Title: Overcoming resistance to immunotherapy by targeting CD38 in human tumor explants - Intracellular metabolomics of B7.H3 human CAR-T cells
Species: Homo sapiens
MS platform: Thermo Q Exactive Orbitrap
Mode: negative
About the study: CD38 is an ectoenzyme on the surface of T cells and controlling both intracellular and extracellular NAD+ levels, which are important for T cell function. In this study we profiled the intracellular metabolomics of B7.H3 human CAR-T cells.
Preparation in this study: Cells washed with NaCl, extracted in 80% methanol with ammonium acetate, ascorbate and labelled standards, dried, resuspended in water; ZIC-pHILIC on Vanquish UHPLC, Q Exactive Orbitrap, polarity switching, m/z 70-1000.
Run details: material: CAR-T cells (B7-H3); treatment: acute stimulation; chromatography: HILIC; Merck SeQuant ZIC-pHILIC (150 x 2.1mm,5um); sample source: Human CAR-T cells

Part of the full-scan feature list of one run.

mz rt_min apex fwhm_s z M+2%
270.013 9.02 3.2e5 15 - -
271.010 9.02 3.0e5 15 - -
411.028 9.02 3.0e5 10 - -
244.980 9.02 2.5e5 9 - -
227.014 9.02 2.4e5 12 - -
428.094 9.02 2.3e5 14 - -
355.033 9.02 2.0e5 7 - -
312.065 9.02 2.0e5 10 - -
451.020 9.02 1.7e5 7 - -
513.108 9.02 1.5e5 7 - -
92.047 9.03 1.5e6 11 - -
373.044 9.03 8.9e5 10 - -
334.058 9.03 8.1e5 10 - -
338.099 9.03 5.8e5 10 - -
541.098 9.03 5.4e5 8 - -
165.051 9.03 5.3e5 10 - -
235.093 9.03 3.7e5 10 - -
339.107 9.03 3.6e5 5 - -
339.143 9.03 3.4e5 8 - -
369.084 9.03 2.7e5 10 - -
549.084 9.03 2.4e5 7 - -
402.115 9.03 2.1e5 13 - -
299.051 9.03 2.1e5 15 - -
114.056 9.03 1.7e5 22 - -
169.098 9.03 1.7e5 80 - -
191.036 9.05 1.5e6 14 - -
375.052 9.05 2.7e5 8 - -
411.095 9.05 2.1e5 10 - -
139.975 9.05 1.8e5 80 - -
443.047 9.07 1.2e6 11 1 -
166.054 9.07 9.7e5 138 - -
352.056 9.07 9.6e5 14 - -
325.058 9.07 6.8e5 8 - -
383.063 9.07 6.5e5 10 - -
265.036 9.07 5.5e5 15 - -
442.050 9.07 5.3e5 13 - -
306.051 9.07 4.9e5 10 - -
409.079 9.07 3.7e5 13 - -
417.050 9.07 3.3e5 9 - -
479.084 9.07 2.7e5 11 - -
293.068 9.07 2.5e5 17 - -
225.007 9.07 2.3e5 10 - -
467.084 9.07 1.9e5 6 - -
271.056 9.07 1.8e5 14 - -
423.058 9.07 1.6e5 5 - -
521.024 9.09 4.5e5 8 - -
419.063 9.09 3.8e5 6 - -
520.027 9.09 3.3e5 5 - -
323.042 9.09 3.0e5 13 - -
364.005 9.09 2.6e5 17 - -
497.094 9.09 2.6e5 6 - -
355.093 9.09 2.6e5 6 - -
300.083 9.09 2.6e5 8 - -
159.030 9.09 2.1e5 10 - -
449.121 9.09 2.1e5 7 - -
343.041 9.11 1.3e6 14 1 -
381.084 9.11 1.3e6 7 - -
249.025 9.11 1.2e6 12 - -
365.002 9.11 1.2e6 9 1 -
345.994 9.11 8.2e5 8 - -
449.076 9.11 6.9e5 7 - -
143.035 9.11 6.2e5 24 - -
151.051 9.11 4.1e5 14 - -
295.042 9.11 3.8e5 12 - -
169.061 9.11 3.6e5 16 - -
424.968 9.11 3.5e5 7 - -
431.067 9.11 3.5e5 6 - -
380.088 9.11 3.3e5 5 - -
351.093 9.11 3.3e5 9 - -
364.068 9.11 3.0e5 8 - -
171.041 9.11 2.4e5 18 - -
382.079 9.11 2.4e5 17 - -
377.053 9.11 2.3e5 8 - -
457.062 9.11 1.8e5 6 - -
403.051 9.11 1.6e5 14 - -
262.056 9.11 1.6e5 18 - -
345.103 9.11 1.6e5 13 - -
331.047 9.13 1.2e6 10 1 -
155.993 9.13 1.2e6 10 - -
335.062 9.13 1.2e6 12 - -
265.056 9.13 4.7e5 15 - -
377.072 9.13 4.4e5 13 - -
351.073 9.13 4.4e5 8 - -
407.083 9.13 2.8e5 12 - -
221.056 9.13 2.6e5 9 - -
409.025 9.13 2.2e5 9 - -
236.049 9.13 2.1e5 22 - -
448.080 9.13 1.9e5 6 - -
397.079 9.13 1.8e5 10 - -
211.024 9.13 1.6e5 14 - -
163.061 9.13 1.6e5 13 - -
94.983 9.13 1.5e5 12 - -
199.072 9.13 1.5e5 13 - -
435.078 9.15 1.3e6 13 1 -
179.056 9.15 9.4e5 14 - -
283.029 9.15 6.7e5 12 - -
379.068 9.15 5.9e5 14 - -
242.030 9.15 3.1e5 9 - -
170.833 9.15 3.0e5 10 - -
343.030 9.15 2.3e5 13 - -
323.077 9.15 2.3e5 9 - -
168.836 9.15 2.3e5 7 - -
141.017 9.15 2.1e5 13 - -
205.052 9.15 2.0e5 9 - -
360.970 9.15 2.0e5 9 - -
362.986 9.15 2.0e5 8 - -
249.061 9.15 1.8e5 15 - -
172.830 9.15 1.7e5 10 - -
282.033 9.15 1.7e5 9 - -
257.030 9.15 1.6e5 23 - -
125.024 9.17 6.0e5 38 - -
367.105 9.17 5.6e5 8 - -
361.007 9.17 5.5e5 9 - -
210.931 9.17 3.1e5 9 - -
282.993 9.17 2.7e5 12 - -
189.051 9.17 2.6e5 21 - -
229.035 9.17 2.5e5 18 - -
330.051 9.17 2.3e5 10 - -
223.045 9.17 2.1e5 13 - -
378.073 9.17 1.9e5 12 - -
197.958 9.17 1.7e5 20 - -
280.067 9.17 1.7e5 9 - -
203.019 9.19 1.1e6 9 - -
208.934 9.19 7.6e5 9 - -
232.924 9.19 4.7e5 17 - -
263.040 9.19 3.5e5 21 - -
174.012 9.19 2.6e5 14 - -
333.046 9.19 1.9e5 14 - -
286.911 9.19 1.9e5 9 - -
162.960 9.19 1.9e5 12 - -
277.037 9.19 1.8e5 10 - -
336.898 9.19 1.8e5 12 - -
276.931 9.19 1.7e5 16 - -
245.030 9.21 1.4e6 29 - -
168.043 9.21 3.7e5 12 - -
303.035 9.21 2.7e5 15 - -
164.056 9.21 2.3e5 17 - -
205.035 9.21 2.0e5 12 - -
291.035 9.21 1.9e5 21 - -
170.996 9.21 1.5e5 21 - -
321.080 9.23 9.2e5 16 1 -
395.083 9.23 4.9e5 12 - -
363.056 9.23 3.7e5 10 - -
325.125 9.23 3.6e5 7 - -
332.976 9.23 1.6e5 10 - -
390.981 9.25 4.7e5 12 - -
364.985 9.25 2.6e5 8 - -
314.965 9.25 2.3e5 10 - -
108.012 9.25 2.1e5 13 - -
207.036 9.25 1.8e5 7 - -
319.028 9.25 1.7e5 7 - -
491.084 9.25 1.7e5 13 - -
243.062 9.25 1.7e5 14 - -
313.112 9.27 3.8e5 7 - -
405.067 9.27 1.7e5 19 - -
246.033 9.27 1.6e5 22 - -
165.019 9.29 1.2e6 15 1 -
188.020 9.29 6.0e5 13 - -
372.970 9.29 5.0e5 9 - -
307.078 9.29 4.3e5 10 - -
199.035 9.29 3.7e5 9 - -
294.993 9.29 3.5e5 10 - -
349.077 9.29 3.1e5 15 - -
233.030 9.29 2.6e5 27 - -
289.067 9.29 1.9e5 17 - -
304.067 9.29 1.8e5 14 - -
297.972 9.29 1.8e5 7 - -
125.035 9.29 1.6e5 22 - -
540.052 9.30 1.2e6 13 1 -
230.066 9.30 1.1e6 9 1 -
337.041 9.30 1.1e6 40 1 -
383.046 9.30 1.0e6 13 1 -
292.058 9.30 1.0e6 7 - -
121.029 9.30 7.1e5 15 - -
130.998 9.30 4.6e5 24 - -
218.066 9.30 2.5e5 10 - -
371.046 9.30 2.3e5 12 - -
419.956 9.30 2.1e5 14 - -
372.108 9.30 1.9e5 9 - -
194.993 9.30 1.8e5 12 - -
338.016 9.30 1.5e5 8 - -
335.095 9.30 1.5e5 20 - -
307.030 9.32 2.3e5 36 - -
363.074 9.32 1.8e5 7 - -
124.002 9.34 5.3e5 7 - -
364.051 9.34 4.9e5 9 - -
214.048 9.34 3.3e5 9 - -
174.961 9.34 3.1e5 6 - -
325.041 9.34 2.9e5 15 - -
787.119 9.34 2.6e5 10 - -
109.040 9.34 2.4e5 70 - -
248.096 9.34 2.0e5 10 - -
366.067 9.34 1.8e5 35 - -
236.105 9.34 1.7e5 27 - -
421.062 9.34 1.5e5 21 - -
195.051 9.36 7.7e5 12 - -
121.040 9.36 7.2e5 20 - -
125.006 9.36 6.5e5 12 - -
341.072 9.36 5.0e5 12 - -
418.000 9.36 4.9e5 10 - -
126.019 9.36 3.2e5 23 - -
543.014 9.36 2.1e5 10 - -
396.018 9.36 1.9e5 9 - -
79.957 9.38 4.7e5 10 - -
348.062 9.38 4.4e5 10 - -
286.977 9.38 3.4e5 14 - -
143.107 9.38 3.0e5 136 - -
345.027 9.38 2.2e5 14 - -
125.900 9.38 1.9e5 18 - -
401.053 9.38 1.6e5 5 - -
549.059 9.38 1.6e5 8 - -
329.032 9.38 1.5e5 14 - -
646.049 9.38 1.5e5 8 - -
356.975 9.40 8.4e5 23 - -
175.013 9.40 7.7e5 14 - -
319.047 9.40 5.9e5 10 - -
163.999 9.40 5.8e5 14 - -
391.051 9.40 5.8e5 13 1 60
499.050 9.40 5.5e5 9 - -
175.051 9.40 4.8e5 9 - -
521.032 9.40 4.5e5 9 - -
182.964 9.40 4.2e5 176 - -
125.004 9.40 3.7e5 13 - -
357.027 9.40 3.1e5 10 - -
429.048 9.40 2.5e5 10 - -
344.043 9.40 2.4e5 12 - -
251.017 9.40 2.1e5 9 - -
266.087 9.40 1.8e5 18 - -
462.019 9.40 1.8e5 8 - -
278.051 9.40 1.5e5 8 - -
175.014 9.42 1.1e6 15 - -
346.046 9.42 4.3e5 10 - -
333.026 9.42 3.9e5 18 - -
265.019 9.42 1.5e5 27 - -
374.041 9.44 1.3e6 12 - -
222.043 9.44 8.8e5 13 - -
113.035 9.44 6.6e5 12 - -
321.013 9.44 6.0e5 15 - -
112.988 9.44 6.0e5 9 - -
335.042 9.44 5.7e5 12 - -
546.110 9.44 5.7e5 9 - -
123.902 9.44 5.6e5 43 - -
189.003 9.44 5.1e5 21 - -
200.024 9.44 4.2e5 12 - -
355.051 9.44 3.8e5 22 - -
234.991 9.44 3.0e5 18 - -
266.030 9.44 2.0e5 14 - -
275.021 9.44 1.9e5 15 - -
418.092 9.46 1.2e6 13 1 -
197.006 9.46 8.8e5 14 - -
365.036 9.46 5.4e5 16 - -
122.975 9.46 3.0e5 20 - -
361.021 9.46 3.0e5 9 - -
80.965 9.46 2.7e5 97 - -
374.053 9.46 2.6e5 14 - -
411.078 9.46 2.6e5 17 - -
341.108 9.46 2.1e5 13 - -
404.013 9.46 2.1e5 12 - -
520.034 9.46 1.9e5 9 - -
254.015 9.46 1.8e5 24 - -
436.023 9.46 1.6e5 7 - -
163.987 9.46 1.5e5 43 - -
278.001 9.48 9.3e5 14 - -
437.019 9.48 5.4e5 10 - -
469.017 9.48 2.5e5 13 - -
443.078 9.48 2.3e5 9 - -
334.045 9.48 1.6e5 15 - -
445.090 9.48 1.6e5 8 - -
373.038 9.50 9.9e5 10 - -
99.008 9.50 9.1e5 5 - -
253.001 9.50 8.4e5 16 - -
309.046 9.50 6.8e5 22 - -
175.037 9.50 5.3e5 14 - -
175.088 9.50 3.6e5 9 - -
350.049 9.50 3.3e5 12 - -
386.087 9.50 2.7e5 10 - -
463.016 9.50 2.3e5 12 - -
507.078 9.50 2.1e5 8 - -
125.900 9.50 2.0e5 19 - -
151.024 9.50 1.7e5 38 - -
337.995 9.50 1.7e5 12 - -
471.025 9.50 1.5e5 18 - -
349.041 9.52 5.8e5 24 - -
174.961 9.52 4.6e5 8 - -
226.035 9.52 2.6e5 9 - -
110.072 9.52 2.0e5 30 - -
142.014 9.52 2.0e5 34 - -
372.030 9.52 1.6e5 10 - -
327.056 9.52 1.5e5 20 - -
175.039 9.54 4.0e5 13 - -
347.025 9.54 2.5e5 22 - -
355.979 9.54 2.4e5 20 - -
337.077 9.54 1.5e5 12 - -
248.973 9.54 1.5e5 99 - -
188.056 9.55 4.1e5 10 - -
86.025 9.55 2.6e5 12 - -
162.049 9.55 1.7e5 9 - -
157.014 9.57 3.4e5 32 - -
394.062 9.57 1.8e5 18 - -
193.035 9.59 2.5e5 22 - -
125.035 9.61 1.6e5 27 - -
100.985 9.63 1.0e6 185 - -
275.088 9.63 1.0e6 24 1 -
385.062 9.63 8.3e5 22 - -
251.040 9.63 6.1e5 27 - -
257.077 9.63 5.4e5 12 - -
185.056 9.63 2.7e5 19 - -
336.057 9.63 2.4e5 20 - -
336.898 9.63 2.3e5 16 - -
225.099 9.63 1.7e5 13 - -
122.967 9.63 1.6e5 19 - -
135.056 9.63 1.5e5 34 - -
291.071 9.65 3.3e5 14 - -
229.046 9.65 2.5e5 14 - -
276.931 9.65 2.4e5 21 - -
183.029 9.65 2.3e5 37 - -
289.067 9.65 2.2e5 16 - -
227.067 9.65 2.2e5 16 - -
177.040 9.65 2.1e5 12 - -
194.045 9.65 1.7e5 20 - -
257.030 9.67 6.0e5 15 - -
258.920 9.67 5.5e5 36 - -
137.024 9.67 1.8e5 36 - -
152.534 9.67 1.7e5 10 - -
298.913 9.67 1.7e5 9 - -
328.058 9.69 5.0e5 10 - -
162.960 9.69 2.2e5 16 - -
170.009 9.69 1.8e5 20 - -
350.040 9.69 1.7e5 7 - -
343.030 9.71 1.2e6 16 1 -
201.040 9.71 9.4e5 22 1 -
153.019 9.71 8.2e5 13 1 -
167.046 9.71 4.9e5 22 - -
141.019 9.71 4.4e5 17 - -
272.088 9.71 2.8e5 13 - -
257.924 9.71 1.9e5 23 - -
134.047 9.71 1.6e5 13 - -
467.068 9.71 1.5e5 12 - -
203.019 9.73 1.1e6 15 1 -
236.987 9.73 4.0e5 15 - -
314.965 9.73 3.9e5 21 - -
332.975 9.73 2.9e5 13 - -
255.062 9.73 2.9e5 25 - -
185.009 9.73 2.7e5 19 - -
324.065 9.73 2.3e5 35 - -
153.067 9.73 1.7e5 22 - -
74.025 9.75 1.2e6 10 - -
108.042 9.75 1.1e6 12 - -
104.035 9.75 1.1e6 10 - -
215.019 9.75 6.2e5 22 - -
365.053 9.75 5.9e5 15 - -
236.030 9.75 4.8e5 10 - -
77.028 9.75 4.7e5 10 - -
197.056 9.75 2.0e5 13 - -
266.998 9.77 2.8e5 15 - -
187.025 9.77 2.6e5 53 - -
318.022 9.77 2.4e5 10 - -
505.012 9.77 1.9e5 22 - -
243.062 9.77 1.6e5 22 - -
351.037 9.77 1.5e5 21 - -
247.045 9.79 1.4e6 28 - -
344.975 9.79 4.4e5 15 - -
208.020 9.79 3.2e5 16 - -
427.035 9.79 2.6e5 20 - -
360.055 9.79 2.4e5 12 - -
369.046 9.79 2.4e5 29 - -
305.032 9.79 1.8e5 16 - -
116.035 9.79 1.8e5 43 - -
410.102 9.79 1.7e5 20 - -
305.051 9.81 9.1e5 48 1 -
320.062 9.81 6.6e5 24 1 -
383.083 9.81 4.5e5 8 - -
405.067 9.81 4.4e5 24 - -
377.072 9.81 3.0e5 25 - -
362.109 9.81 2.9e5 22 - -
144.030 9.81 2.5e5 28 - -
198.040 9.81 2.2e5 28 - -
200.056 9.81 1.7e5 14 - -
267.062 9.81 1.5e5 8 - -
391.088 9.83 7.4e5 23 - -
159.030 9.83 3.9e5 17 - -
151.051 9.83 3.7e5 14 - -
292.067 9.83 3.4e5 14 - -
349.077 9.83 3.3e5 17 - -
249.061 9.83 2.9e5 15 - -
353.036 9.83 2.8e5 13 - -
359.043 9.83 2.4e5 13 - -
223.072 9.83 2.2e5 10 - -
343.076 9.83 2.0e5 12 - -
289.056 9.83 1.8e5 37 - -
387.056 9.83 1.6e5 39 - -
321.046 9.84 6.2e5 20 - -
151.056 9.84 4.7e5 9 - -
293.098 9.84 4.5e5 25 - -
248.077 9.84 2.7e5 19 - -
230.066 9.84 2.3e5 25 - -
397.114 9.84 1.8e5 9 - -
397.988 9.84 1.6e5 12 - -
154.027 9.86 1.1e6 10 - -
134.049 9.86 9.9e5 7 - -
